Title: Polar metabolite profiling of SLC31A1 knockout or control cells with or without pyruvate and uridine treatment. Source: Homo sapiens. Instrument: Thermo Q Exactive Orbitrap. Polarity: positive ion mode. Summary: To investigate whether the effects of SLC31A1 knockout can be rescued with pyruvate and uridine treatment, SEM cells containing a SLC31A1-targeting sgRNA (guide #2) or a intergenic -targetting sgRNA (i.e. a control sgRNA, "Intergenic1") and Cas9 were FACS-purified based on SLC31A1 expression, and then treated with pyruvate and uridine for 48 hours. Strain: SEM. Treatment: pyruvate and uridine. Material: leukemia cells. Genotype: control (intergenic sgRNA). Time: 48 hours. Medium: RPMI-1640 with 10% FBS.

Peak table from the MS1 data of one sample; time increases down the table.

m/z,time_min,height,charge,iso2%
188.128,4.55,2.7e4,-,-
196.126,4.55,2.6e4,-,-
300.107,4.57,3.3e4,-,-
336.022,4.57,2.8e4,-,-
230.113,4.60,9.6e4,-,-
414.233,4.62,6.0e4,-,-
212.149,4.62,3.8e4,-,-
240.086,4.65,5.0e4,-,-
85.028,4.65,3.0e4,-,-
187.108,4.67,9.6e4,-,-
184.097,4.67,6.2e4,-,-
205.070,4.67,3.7e4,-,-
154.073,4.67,3.2e4,-,-
140.126,4.67,2.8e4,-,-
262.092,4.70,1.1e5,-,-
131.049,4.70,3.8e4,-,-
189.087,4.72,9.5e4,-,-
207.113,4.72,4.6e4,-,-
338.034,4.72,2.7e4,-,-
167.034,4.72,2.7e4,-,-
124.087,4.75,1.7e5,-,-
118.065,4.75,8.0e4,-,-
199.116,4.75,5.3e4,-,-
158.090,4.75,5.1e4,-,-
154.097,4.75,4.3e4,-,-
178.118,4.75,3.9e4,-,-
144.174,4.75,3.6e4,-,-
459.067,4.75,3.2e4,-,-
128.107,4.75,2.9e4,-,-
140.079,4.77,4.7e4,-,-
103.054,4.77,4.4e4,-,-
278.113,4.77,3.4e4,-,-
90.547,4.77,3.3e4,-,-
190.086,4.77,3.2e4,-,-
227.212,4.77,2.8e4,-,-
294.116,4.77,2.7e4,-,-
572.082,4.77,2.6e4,-,-
103.500,4.79,6.8e4,-,-
413.951,4.79,4.5e4,-,-
196.080,4.79,3.4e4,-,-
415.971,4.79,3.2e4,-,-
157.170,4.79,3.0e4,-,-
384.293,4.79,3.0e4,-,-
251.046,4.79,2.9e4,-,-
545.036,4.82,7.2e4,-,-
90.218,4.82,6.5e4,-,-
380.963,4.82,5.6e4,-,-
111.081,4.84,8.9e4,-,-
413.779,4.84,8.3e4,-,-
217.140,4.84,8.1e4,-,-
187.079,4.84,4.4e4,-,-
940.000,4.84,4.1e4,-,-
184.080,4.84,2.7e4,-,-
128.101,4.87,2.6e5,-,-
142.050,4.87,1.4e5,-,-
319.019,4.87,5.0e4,-,-
152.107,4.87,4.5e4,-,-
173.038,4.87,3.6e4,-,-
90.219,4.87,3.3e4,-,-
222.122,4.89,4.3e4,-,-
403.303,4.92,3.5e4,-,-
813.969,4.94,3.2e5,-,-
417.996,4.94,7.0e4,-,-
413.788,4.94,5.5e4,-,-
273.119,4.94,4.3e4,-,-
90.547,4.94,3.8e4,-,-
217.107,4.94,3.3e4,-,-
214.032,4.94,3.1e4,-,-
732.548,4.94,2.9e4,-,-
413.976,4.99,2.9e5,-,-
202.107,4.99,1.4e5,-,-
414.222,4.99,6.0e4,-,-
193.143,4.99,2.6e4,-,-
132.102,5.02,3.0e5,-,-
414.033,5.04,2.1e5,-,-
90.108,5.04,1.8e5,-,-
413.967,5.04,1.2e5,-,-
814.968,5.04,8.7e4,1,-
176.123,5.04,3.1e4,-,-
221.121,5.07,3.0e5,-,-
174.095,5.07,1.7e5,-,-
396.978,5.09,7.6e4,-,-
169.085,5.09,3.0e4,-,-
112.021,5.11,3.1e4,-,-
459.974,5.14,3.8e4,-,-
209.059,5.16,5.7e4,-,-
169.973,5.16,4.7e4,-,-
245.095,5.16,4.7e4,-,-
288.071,5.16,3.3e4,-,-
286.103,5.16,3.3e4,-,-
240.050,5.16,2.8e4,-,-
275.076,5.19,3.0e5,1,-
215.066,5.19,2.2e5,-,-
337.030,5.19,1.7e5,-,-
157.061,5.19,1.6e5,-,-
242.066,5.19,1.5e5,-,-
198.087,5.19,8.7e4,-,-
309.126,5.19,8.4e4,-,-
403.003,5.19,6.8e4,-,-
301.102,5.19,6.6e4,-,-
398.975,5.19,5.7e4,-,-
355.064,5.19,3.9e4,-,-
241.082,5.19,3.8e4,-,-
544.033,5.21,2.8e5,-,-
454.053,5.21,2.7e5,1,-
304.065,5.21,1.4e5,-,-
271.038,5.21,1.2e5,-,-
697.014,5.21,1.1e5,-,-
329.060,5.21,6.1e4,-,-
286.055,5.21,5.9e4,-,-
274.092,5.21,5.7e4,-,-
345.086,5.21,5.3e4,-,-
134.081,5.21,4.8e4,-,-
226.132,5.21,4.4e4,-,-
193.061,5.21,3.0e4,-,-
269.076,5.21,2.9e4,-,-
699.012,5.21,2.7e4,-,-
285.071,5.24,2.1e5,-,-
146.980,5.24,1.9e5,-,-
148.097,5.24,1.5e5,-,-
144.102,5.24,1.1e5,-,-
166.050,5.24,6.2e4,-,-
259.044,5.24,5.0e4,-,-
375.090,5.24,3.7e4,-,-
243.049,5.24,3.6e4,-,-
225.087,5.24,3.4e4,-,-
103.955,5.24,3.1e4,-,-
620.059,5.24,3.1e4,-,-
185.056,5.24,2.9e4,-,-
286.091,5.26,1.3e5,-,-
188.055,5.26,8.0e4,-,-
413.081,5.26,7.7e4,-,-
140.107,5.26,6.0e4,-,-
132.096,5.26,5.3e4,-,-
493.119,5.26,4.8e4,-,-
386.118,5.26,4.6e4,-,-
127.050,5.26,4.4e4,-,-
170.045,5.26,4.2e4,-,-
328.101,5.26,3.7e4,-,-
403.303,5.26,3.6e4,-,-
91.054,5.26,3.0e4,-,-
302.086,5.26,2.8e4,-,-
227.139,5.26,2.7e4,-,-
308.096,5.26,2.6e4,-,-
698.017,5.29,3.9e4,-,-
159.121,5.29,3.7e4,-,-
139.113,5.29,3.4e4,-,-
110.060,5.29,3.2e4,-,-
385.069,5.29,2.9e4,-,-
132.109,5.29,2.7e4,-,-
491.982,5.31,1.3e5,1,-
164.055,5.31,1.2e5,-,-
90.547,5.31,6.1e4,-,-
323.086,5.31,5.0e4,-,-
317.096,5.31,4.3e4,-,-
197.044,5.31,4.2e4,-,-
403.097,5.31,3.8e4,-,-
629.991,5.31,3.4e4,-,-
356.107,5.31,2.7e4,-,-
86.060,5.34,3.1e5,-,-
316.101,5.34,9.9e4,-,-
174.057,5.34,7.4e4,-,-
385.086,5.34,3.9e4,-,-
108.044,5.34,3.9e4,-,-
871.935,5.34,3.6e4,-,-
818.924,5.34,3.2e4,-,-
199.108,5.34,3.2e4,-,-
138.116,5.36,3.2e5,-,-
163.071,5.36,2.3e5,-,-
209.092,5.36,9.1e4,-,-
173.128,5.36,9.0e4,-,-
528.074,5.36,7.1e4,-,-
288.107,5.36,7.0e4,-,-
124.021,5.36,4.8e4,-,-
535.091,5.36,4.0e4,-,-
198.055,5.36,3.5e4,-,-
215.055,5.39,1.1e5,-,-
129.066,5.39,9.4e4,-,-
314.134,5.39,5.9e4,-,-
261.060,5.39,4.4e4,-,-
145.061,5.39,4.1e4,-,-
384.084,5.39,4.1e4,-,-
139.115,5.39,3.8e4,-,-
274.103,5.39,3.7e4,-,-
250.987,5.39,3.2e4,-,-
140.126,5.41,4.0e4,-,-
257.113,5.41,2.6e4,-,-
155.081,5.44,3.9e5,1,-
206.102,5.44,2.3e5,-,-
361.123,5.44,1.9e5,-,-
158.045,5.44,1.4e5,-,-
285.107,5.44,7.2e4,-,-
91.107,5.44,4.2e4,-,-
300.201,5.44,3.1e4,-,-
294.226,5.44,3.0e4,-,-
271.093,5.44,2.7e4,-,-
127.061,5.46,3.2e5,-,-
182.067,5.46,6.2e4,-,-
190.082,5.46,5.9e4,-,-
240.086,5.46,3.0e4,-,-
